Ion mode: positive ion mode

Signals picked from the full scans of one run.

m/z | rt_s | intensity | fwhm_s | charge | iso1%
767.575 | 456 | 6.1e3 | 2 | - | -
241.194 | 456 | 6.0e3 | 3 | - | -
792.584 | 456 | 5.9e3 | 3 | - | -
625.518 | 456 | 5.8e3 | 5 | 1 | 46
506.488 | 456 | 5.4e3 | 3 | - | -
205.193 | 456 | 5.0e3 | 3 | - | -
667.480 | 456 | 4.8e3 | 4 | - | -
566.316 | 456 | 4.8e3 | 3 | - | -
438.302 | 456 | 4.8e3 | 6 | - | -
421.274 | 456 | 4.4e3 | 3 | - | -
712.451 | 456 | 3.9e3 | 2 | - | -
337.104 | 456 | 3.9e3 | 16 | - | -
358.276 | 456 | 6.3e3 | 4 | - | -
725.830 | 456 | 5.8e3 | 3 | - | -
153.090 | 456 | 4.0e3 | 3 | - | -
689.558 | 456 | 3.8e3 | 10 | - | -
502.326 | 456 | 2.2e4 | 3 | 1 | 24
744.568 | 456 | 1.6e4 | 6 | - | -
670.419 | 456 | 7.3e3 | 5 | - | -
407.260 | 456 | 4.7e3 | 3 | - | -
461.301 | 456 | 3.8e3 | 3 | - | -
734.567 | 457 | 9.8e3 | 10 | - | -
813.683 | 457 | 6.1e3 | 12 | - | -
703.847 | 457 | 5.7e3 | 9 | - | -
721.582 | 457 | 4.3e3 | 8 | - | -
282.281 | 457 | 3.7e4 | 2 | 1 | 19
522.388 | 457 | 1.0e4 | 2 | - | -
673.466 | 457 | 4.5e3 | 2 | - | -
425.287 | 457 | 1.1e4 | 3 | 1 | 23
544.375 | 457 | 2.3e4 | 6 | 1 | 29
415.233 | 457 | 4.3e3 | 3 | - | -
577.414 | 458 | 1.2e4 | 4 | - | -
140.998 | 458 | 9.1e3 | 8 | - | -
510.356 | 458 | 5.6e3 | 3 | - | -
407.314 | 459 | 9.1e3 | 2 | 1 | 26
229.142 | 459 | 5.5e3 | 3 | - | -
174.127 | 459 | 5.4e3 | 3 | - | -
628.431 | 459 | 5.3e3 | 3 | - | -
331.593 | 459 | 1.8e4 | 1 | - | -
385.179 | 459 | 1.0e4 | 3 | - | -
295.241 | 459 | 9.3e3 | 2 | 1 | 22
353.233 | 459 | 8.6e3 | 2 | - | -
247.167 | 459 | 7.8e3 | 3 | - | -
552.404 | 459 | 7.4e3 | 3 | - | -
123.091 | 459 | 5.5e3 | 22 | - | -
645.302 | 460 | 8.5e3 | 3 | - | -
391.197 | 460 | 4.2e3 | 3 | - | -
341.305 | 461 | 3.2e4 | 12 | 1 | 22
583.324 | 461 | 2.8e4 | 11 | 1 | 27
565.314 | 461 | 1.8e4 | 12 | 1 | 33
574.385 | 461 | 1.6e4 | 3 | 1 | 26
528.341 | 461 | 1.3e4 | 3 | 1 | 24
443.213 | 461 | 1.3e4 | 3 | 1 | 27
437.193 | 461 | 1.2e4 | 7 | - | -
732.553 | 461 | 1.1e4 | 18 | - | -
259.242 | 461 | 1.1e4 | 3 | 1 | 29
645.297 | 461 | 9.4e3 | 14 | - | -
588.437 | 461 | 8.9e3 | 5 | 1 | 33
610.417 | 461 | 7.9e3 | 3 | - | -
790.560 | 461 | 7.5e3 | 4 | 1 | 45
650.414 | 461 | 7.1e3 | 3 | 1 | 60
689.399 | 461 | 6.3e3 | 3 | 1 | 41
511.198 | 461 | 4.9e3 | 2 | 1 | 45
471.333 | 461 | 4.9e3 | 50 | - | -
757.396 | 461 | 4.7e3 | 3 | - | -
666.482 | 461 | 2.3e4 | 3 | 1 | 35
741.537 | 461 | 2.2e4 | 4 | - | -
723.493 | 461 | 2.2e4 | 4 | - | -
175.147 | 461 | 2.0e4 | 3 | 1 | 13
343.286 | 461 | 1.9e4 | 9 | - | -
614.450 | 461 | 1.7e4 | 3 | - | -
851.553 | 461 | 1.7e4 | 4 | 1 | 24
616.466 | 461 | 1.4e4 | 3 | 1 | 35
163.147 | 461 | 1.4e4 | 3 | - | -
147.116 | 461 | 1.3e4 | 3 | - | -
824.552 | 461 | 1.1e4 | 5 | - | -
543.478 | 461 | 9.6e3 | 2 | 1 | 44
165.125 | 461 | 8.2e3 | 3 | - | -
546.355 | 461 | 7.9e3 | 3 | - | -
745.594 | 461 | 7.5e3 | 9 | - | -
303.217 | 461 | 7.5e3 | 2 | 1 | 29
320.197 | 461 | 7.0e3 | 3 | - | -
709.506 | 461 | 6.7e3 | 3 | 1 | 33
570.385 | 461 | 6.0e3 | 3 | - | -
459.284 | 461 | 6.0e3 | 3 | - | -
123.116 | 461 | 5.6e3 | 2 | - | -
548.407 | 461 | 5.1e3 | 3 | - | -
359.243 | 461 | 4.9e3 | 4 | - | -
542.486 | 461 | 4.4e3 | 4 | - | -
608.398 | 461 | 4.2e3 | 5 | - | -
840.571 | 461 | 4.1e3 | 3 | - | -
95.085 | 461 | 3.8e3 | 3 | - | -
746.597 | 461 | 3.0e4 | 10 | 1 | 34
798.541 | 461 | 2.5e4 | 5 | 1 | 28
546.486 | 461 | 2.3e4 | 3 | 1 | 36
469.231 | 461 | 2.0e4 | 3 | 1 | 20
742.537 | 461 | 1.9e4 | 3 | - | -
189.163 | 461 | 1.8e4 | 3 | - | -
161.132 | 461 | 1.8e4 | 3 | - | -
447.249 | 461 | 1.6e4 | 3 | - | -
757.542 | 461 | 1.6e4 | 4 | - | -
876.569 | 461 | 1.5e4 | 4 | 1 | 50
207.173 | 461 | 1.4e4 | 3 | - | -
740.555 | 461 | 1.3e4 | 3 | - | -
344.244 | 461 | 1.3e4 | 3 | - | -
772.613 | 461 | 1.3e4 | 10 | 1 | 41
193.159 | 461 | 1.3e4 | 3 | - | -
792.584 | 461 | 1.2e4 | 4 | - | -
149.131 | 461 | 1.2e4 | 4 | - | -
133.100 | 461 | 1.2e4 | 3 | - | -
360.222 | 461 | 1.1e4 | 3 | - | -
263.530 | 461 | 9.7e3 | 2 | - | -
729.583 | 461 | 9.6e3 | 3 | - | -
743.559 | 461 | 9.5e3 | 4 | - | -
119.085 | 461 | 8.7e3 | 3 | - | -
721.473 | 461 | 8.4e3 | 3 | - | -
481.268 | 461 | 8.0e3 | 3 | - | -
261.130 | 461 | 7.5e3 | 29 | - | -
401.279 | 461 | 7.0e3 | 3 | - | -
91.053 | 461 | 6.9e3 | 3 | - | -
518.319 | 461 | 6.6e3 | 3 | - | -
109.100 | 461 | 6.5e3 | 3 | - | -
764.547 | 461 | 6.1e3 | 3 | - | -
561.486 | 461 | 5.8e3 | 2 | - | -
718.573 | 461 | 5.3e3 | 28 | - | -
615.462 | 461 | 4.9e3 | 4 | - | -
858.593 | 461 | 4.8e3 | 3 | - | -
182.962 | 461 | 4.7e3 | 48 | - | -
719.579 | 461 | 4.7e3 | 5 | 1 | 74
167.143 | 461 | 4.6e3 | 3 | - | -
321.226 | 461 | 4.5e3 | 3 | - | -
322.272 | 461 | 4.1e3 | 3 | - | -
334.165 | 461 | 4.1e3 | 4 | - | -
460.284 | 461 | 4.0e3 | 3 | - | -
763.608 | 461 | 3.9e3 | 18 | - | -
345.242 | 461 | 3.9e3 | 3 | - | -
778.534 | 462 | 4.0e4 | 3 | 1 | 39
725.830 | 462 | 3.5e4 | 3 | 1 | 7
752.527 | 462 | 3.3e4 | 4 | 1 | 30
536.370 | 462 | 2.6e4 | 3 | - | -
744.577 | 462 | 2.0e4 | 7 | - | -
361.234 | 462 | 1.9e4 | 50 | - | -
558.353 | 462 | 1.8e4 | 3 | - | -
808.872 | 462 | 1.6e4 | 3 | - | -
724.516 | 462 | 1.5e4 | 3 | - | -
760.867 | 462 | 1.5e4 | 8 | - | -
395.350 | 462 | 1.5e4 | 3 | - | -
780.837 | 462 | 1.4e4 | 3 | - | -
707.377 | 462 | 1.4e4 | 3 | - | -
393.197 | 462 | 1.3e4 | 3 | - | -
179.142 | 462 | 1.1e4 | 3 | - | -
783.074 | 462 | 1.0e4 | 3 | - | -
793.551 | 462 | 1.0e4 | 4 | - | -
105.069 | 462 | 8.6e3 | 3 | - | -
403.283 | 462 | 7.6e3 | 3 | - | -
730.528 | 462 | 6.9e3 | 14 | - | -
550.426 | 462 | 6.8e3 | 4 | 1 | 34
750.537 | 462 | 6.5e3 | 4 | 1 | 48
818.598 | 462 | 5.9e3 | 4 | - | -
711.537 | 462 | 5.5e3 | 4 | - | -
181.158 | 462 | 5.5e3 | 3 | - | -
572.403 | 462 | 5.4e3 | 3 | - | -
414.271 | 462 | 5.2e3 | 9 | - | -
709.374 | 462 | 5.0e3 | 3 | - | -
856.573 | 462 | 4.7e3 | 3 | - | -
816.585 | 462 | 4.6e3 | 4 | - | -
396.358 | 462 | 4.5e3 | 3 | - | -
495.246 | 462 | 4.1e3 | 3 | - | -
941.607 | 462 | 4.0e3 | 3 | - | -
524.372 | 462 | 3.8e3 | 6 | - | -
335.165 | 462 | 2.3e4 | 4 | 1 | 21
848.540 | 462 | 1.5e4 | 4 | 1 | 38
639.390 | 462 | 1.0e4 | 3 | 1 | 39
341.160 | 462 | 8.8e3 | 3 | - | -
406.263 | 462 | 6.8e3 | 24 | - | -
461.192 | 462 | 6.6e3 | 3 | - | -
749.510 | 462 | 6.5e3 | 3 | - | -
457.347 | 462 | 6.0e3 | 3 | - | -
702.540 | 462 | 5.3e3 | 10 | - | -
600.398 | 462 | 1.2e4 | 3 | 1 | 29
893.553 | 462 | 5.6e3 | 10 | - | -
218.151 | 462 | 4.2e3 | 24 | - | -
247.241 | 463 | 2.1e4 | 2 | 1 | 17
379.281 | 463 | 1.2e4 | 3 | 1 | 23
624.318 | 463 | 1.1e4 | 14 | - | -
713.447 | 463 | 5.5e3 | 3 | - | -
441.250 | 463 | 7.0e3 | 3 | 1 | 33
283.261 | 463 | 6.5e3 | 3 | - | -
362.241 | 463 | 4.9e3 | 8 | - | -
865.520 | 463 | 4.3e3 | 8 | - | -
236.070 | 463 | 4.3e3 | 2 | - | -
389.303 | 464 | 5.3e3 | 3 | - | -
363.765 | 464 | 4.9e3 | 2 | - | -
355.280 | 464 | 4.6e3 | 4 | - | -
537.340 | 464 | 3.6e4 | 18 | 1 | 24
353.265 | 464 | 3.3e4 | 3 | - | -
354.279 | 464 | 8.7e3 | 4 | - | -
649.469 | 464 | 8.0e3 | 3 | 1 | 40
713.443 | 464 | 7.2e3 | 16 | - | -
359.240 | 464 | 7.1e3 | 6 | - | -
235.131 | 464 | 4.9e3 | 2 | - | -
415.236 | 464 | 2.6e4 | 3 | 1 | 22
350.258 | 464 | 1.9e4 | 3 | - | -
205.633 | 464 | 8.5e3 | 3 | 2 | 24
485.360 | 464 | 5.4e3 | 3 | 1 | 26
185.118 | 465 | 1.3e4 | 4 | - | -
239.237 | 465 | 1.1e4 | 3 | - | -
399.256 | 465 | 6.8e3 | 4 | - | -
425.214 | 466 | 5.8e3 | 8 | 1 | 26
796.518 | 466 | 5.8e3 | 6 | - | -
421.234 | 466 | 3.9e3 | 17 | - | -
554.320 | 467 | 9.5e3 | 2 | 1 | 23
383.204 | 467 | 5.7e3 | 11 | - | -
730.540 | 467 | 4.7e3 | 2 | - | -
492.345 | 467 | 1.0e4 | 3 | - | -
369.336 | 467 | 7.5e3 | 4 | 1 | 25
210.127 | 468 | 1.0e4 | 2 | - | -
427.304 | 468 | 7.0e3 | 48 | - | -
256.263 | 468 | 6.2e3 | 2 | - | -
584.468 | 468 | 4.0e3 | 3 | - | -
584.475 | 468 | 3.9e3 | 2 | - | -
369.209 | 468 | 4.8e3 | 2 | - | -
387.182 | 469 | 2.2e4 | 2 | 1 | 22
376.273 | 469 | 3.8e4 | 3 | 2 | 44
441.250 | 469 | 2.7e4 | 4 | 1 | 21
283.265 | 469 | 1.9e4 | 2 | 1 | 20
554.421 | 469 | 1.7e4 | 3 | 2 | 61
512.502 | 469 | 1.4e4 | 5 | 1 | 33
385.261 | 469 | 1.4e4 | 3 | - | -
494.317 | 469 | 1.0e4 | 28 | - | -
368.286 | 469 | 8.7e3 | 3 | 2 | 63
425.275 | 469 | 6.6e3 | 2 | 1 | 29
362.236 | 469 | 6.2e3 | 6 | - | -
386.259 | 469 | 6.0e3 | 3 | 2 | 52
577.915 | 469 | 4.7e3 | 5 | - | -
540.445 | 469 | 4.6e3 | 2 | - | -
721.403 | 469 | 4.4e3 | 2 | - | -
135.117 | 469 | 4.2e3 | 4 | - | -
395.350 | 470 | 1.7e4 | 4 | - | -
536.607 | 470 | 1.6e4 | 2 | - | -
227.627 | 470 | 8.4e3 | 3 | 2 | 33
442.260 | 470 | 5.7e3 | 3 | - | -
592.290 | 470 | 3.9e3 | 3 | - | -
518.359 | 470 | 2.2e4 | 3 | 1 | 25
580.334 | 470 | 2.1e4 | 4 | - | -
104.106 | 470 | 1.3e4 | 6 | - | -
822.466 | 470 | 1.0e4 | 3 | 1 | 56
515.311 | 470 | 8.8e3 | 4 | - | -
626.395 | 470 | 7.6e3 | 19 | 1 | 22
465.807 | 470 | 4.7e3 | 3 | - | -
765.545 | 470 | 3.9e3 | 2 | - | -
466.326 | 470 | 3.8e3 | 6 | - | -
743.557 | 471 | 7.5e3 | 4 | - | -
501.375 | 471 | 5.2e3 | 3 | 1 | 28
825.480 | 471 | 3.8e3 | 13 | - | -
289.250 | 471 | 2.7e4 | 3 | - | -
701.504 | 471 | 6.7e3 | 2 | - | -
767.548 | 471 | 4.4e3 | 9 | - | -
351.227 | 471 | 3.6e4 | 3 | 1 | 18
289.254 | 471 | 2.9e4 | 2 | - | -
383.312 | 471 | 2.1e4 | 3 | 1 | 23
794.584 | 471 | 1.4e4 | 5 | 1 | 39
271.242 | 471 | 9.6e3 | 3 | - | -
419.214 | 471 | 5.7e3 | 4 | - | -
367.182 | 471 | 4.4e3 | 3 | - | -
782.851 | 472 | 2.2e4 | 3 | - | -
766.565 | 472 | 1.4e4 | 3 | - | -
345.210 | 472 | 1.1e4 | 3 | 1 | 21
769.582 | 472 | 9.7e3 | 3 | - | -
851.555 | 472 | 7.3e3 | 5 | 1 | 24
757.553 | 472 | 6.5e3 | 11 | - | -
457.349 | 472 | 6.2e3 | 3 | 1 | 31
699.528 | 472 | 9.3e3 | 3 | 1 | 47
251.237 | 472 | 5.2e3 | 4 | - | -
167.988 | 472 | 5.1e3 | 16 | - | -
69.994 | 472 | 4.1e3 | 21 | - | -
371.100 | 472 | 1.7e4 | 2 | 1 | 33
355.068 | 472 | 1.6e4 | 2 | 1 | 33
115.963 | 472 | 5.1e3 | 22 | - | -
248.059 | 472 | 4.1e3 | 6 | - | -
559.131 | 473 | 2.3e4 | 3 | 1 | 45
165.990 | 473 | 1.1e4 | 23 | - | -
627.533 | 473 | 5.2e3 | 17 | - | -
99.513 | 474 | 1.3e4 | 22 | - | -
91.504 | 474 | 1.6e4 | 22 | - | -
105.954 | 474 | 7.8e3 | 25 | - | -
100.510 | 474 | 6.1e3 | 22 | - | -
359.242 | 474 | 5.4e3 | 5 | - | -
577.413 | 475 | 1.4e4 | 26 | - | -
229.142 | 475 | 7.4e3 | 3 | - | -
186.981 | 475 | 6.6e3 | 22 | - | -
620.436 | 475 | 3.7e4 | 81 | 1 | 30
98.961 | 475 | 1.8e4 | 23 | - | -
103.955 | 475 | 1.7e4 | 18 | - | -
166.105 | 475 | 5.3e3 | 18 | - | -
145.954 | 475 | 4.1e3 | 23 | - | -
565.365 | 476 | 2.8e4 | 3 | 1 | 29
365.303 | 476 | 4.4e3 | 3 | - | -
140.995 | 476 | 1.4e4 | 17 | - | -
100.956 | 476 | 7.3e3 | 23 | - | -
143.959 | 477 | 9.9e3 | 22 | - | -
766.546 | 477 | 6.7e3 | 4 | - | -
236.073 | 477 | 5.8e3 | 7 | - | -
328.320 | 477 | 4.8e3 | 3 | - | -
562.388 | 477 | 2.5e4 | 3 | 1 | 30
794.582 | 477 | 7.1e3 | 3 | - | -
445.335 | 477 | 4.4e3 | 75 | - | -
184.985 | 477 | 1.7e4 | 22 | - | -
584.369 | 477 | 1.2e4 | 3 | 1 | 30
428.334 | 477 | 6.7e3 | 7 | 1 | 29
472.363 | 477 | 6.3e3 | 12 | - | -
488.358 | 478 | 3.2e4 | 73 | - | -
189.113 | 478 | 4.2e3 | 9 | - | -
329.771 | 478 | 4.0e3 | 15 | - | -
626.408 | 478 | 1.1e4 | 5 | 1 | 29
796.518 | 478 | 6.2e3 | 8 | - | -
604.435 | 478 | 1.5e4 | 4 | 1 | 33
217.104 | 478 | 7.4e3 | 22 | - | -
538.330 | 479 | 3.5e4 | 4 | 1 | 23
494.586 | 479 | 3.4e4 | 3 | 1 | 5
677.549 | 479 | 1.3e4 | 15 | - | -
473.296 | 479 | 9.9e3 | 2 | 1 | 29
329.271 | 479 | 9.2e3 | 14 | - | -
322.347 | 479 | 8.9e3 | 3 | 1 | 28
489.361 | 479 | 7.7e3 | 76 | - | -
111.020 | 479 | 5.4e3 | 27 | - | -
516.577 | 479 | 5.0e3 | 3 | - | -
797.450 | 479 | 4.1e3 | 13 | - | -
527.330 | 479 | 7.8e3 | 3 | 1 | 29
667.560 | 479 | 5.4e3 | 4 | - | -
558.390 | 480 | 1.9e4 | 3 | 1 | 34
559.385 | 480 | 7.3e3 | 4 | - | -
256.264 | 480 | 1.3e4 | 2 | - | -
310.311 | 480 | 9.3e3 | 3 | - | -
366.374 | 480 | 8.3e3 | 1 | - | -
697.793 | 481 | 1.2e4 | 2 | - | -
371.226 | 481 | 8.6e3 | 3 | 1 | 23
315.268 | 481 | 8.0e3 | 3 | 1 | 27
851.554 | 481 | 5.2e3 | 6 | - | -
562.421 | 481 | 3.6e4 | 3 | 1 | 27
564.341 | 481 | 2.9e4 | 4 | 1 | 33
520.612 | 481 | 2.8e4 | 3 | - | -
584.404 | 481 | 2.4e4 | 3 | 1 | 27
387.197 | 481 | 1.0e4 | 3 | 1 | 19
499.315 | 481 | 9.2e3 | 4 | 1 | 22
445.231 | 481 | 6.2e3 | 3 | - | -
348.364 | 481 | 5.5e3 | 4 | 1 | 24
709.495 | 481 | 4.3e3 | 23 | - | -
792.585 | 481 | 4.2e3 | 2 | - | -
757.542 | 481 | 7.0e3 | 3 | - | -
770.612 | 481 | 4.0e3 | 11 | - | -
196.314 | 482 | 5.6e3 | 24 | - | -
795.595 | 482 | 4.0e3 | 3 | - | -
229.139 | 482 | 8.3e3 | 25 | - | -
538.423 | 483 | 2.3e4 | 3 | 1 | 27
166.102 | 483 | 4.7e3 | 5 | - | -
184.073 | 483 | 2.6e4 | 30 | - | -
744.580 | 483 | 1.1e4 | 6 | - | -
730.540 | 483 | 6.3e3 | 5 | - | -
342.278 | 483 | 5.0e3 | 12 | 2 | 43
540.535 | 483 | 2.1e4 | 3 | 1 | 34
400.305 | 484 | 4.5e3 | 51 | - | -
236.073 | 484 | 5.9e3 | 4 | - | -
641.133 | 485 | 5.2e3 | 2 | 1 | 45
564.440 | 485 | 4.0e4 | 4 | 1 | 28
560.406 | 485 | 1.9e4 | 9 | - | -
865.525 | 485 | 5.6e3 | 28 | 1 | 67
395.220 | 486 | 3.8e4 | 3 | 1 | 21
740.534 | 486 | 9.4e3 | 3 | - | -
354.195 | 486 | 7.5e3 | 1 | - | -
393.219 | 486 | 5.7e3 | 3 | - | -
765.509 | 486 | 5.2e3 | 2 | - | -
867.541 | 486 | 2.0e4 | 24 | 1 | 39
372.293 | 486 | 1.5e4 | 7 | 1 | 23
433.270 | 486 | 1.1e4 | 14 | - | -
893.558 | 486 | 7.5e3 | 32 | 1 | 42
236.070 | 486 | 6.1e3 | 8 | - | -
421.269 | 487 | 1.0e4 | 13 | - | -
337.101 | 487 | 4.0e3 | 2 | - | -
866.531 | 487 | 4.0e3 | 20 | - | -
339.182 | 488 | 1.8e4 | 5 | 1 | 20
588.438 | 488 | 2.9e4 | 3 | 1 | 30
603.534 | 488 | 5.9e3 | 9 | - | -
611.422 | 488 | 2.9e4 | 3 | - | -
584.405 | 488 | 2.2e4 | 3 | 1 | 32
590.356 | 488 | 1.3e4 | 3 | 1 | 33
339.287 | 488 | 1.1e4 | 6 | - | -
730.527 | 488 | 6.8e3 | 16 | - | -
764.547 | 488 | 6.7e3 | 4 | - | -
561.408 | 488 | 6.4e3 | 8 | - | -
734.588 | 488 | 5.7e3 | 7 | - | -
837.619 | 488 | 4.5e3 | 4 | - | -
697.793 | 489 | 2.8e4 | 3 | - | -
630.446 | 489 | 2.4e4 | 4 | 1 | 32
413.266 | 489 | 2.2e4 | 13 | 1 | 23
638.451 | 489 | 1.4e4 | 4 | 1 | 35
791.534 | 489 | 1.2e4 | 4 | - | -
616.466 | 489 | 9.1e3 | 4 | 1 | 35
247.241 | 489 | 8.8e3 | 4 | 1 | 22
437.198 | 489 | 8.4e3 | 3 | 1 | 31
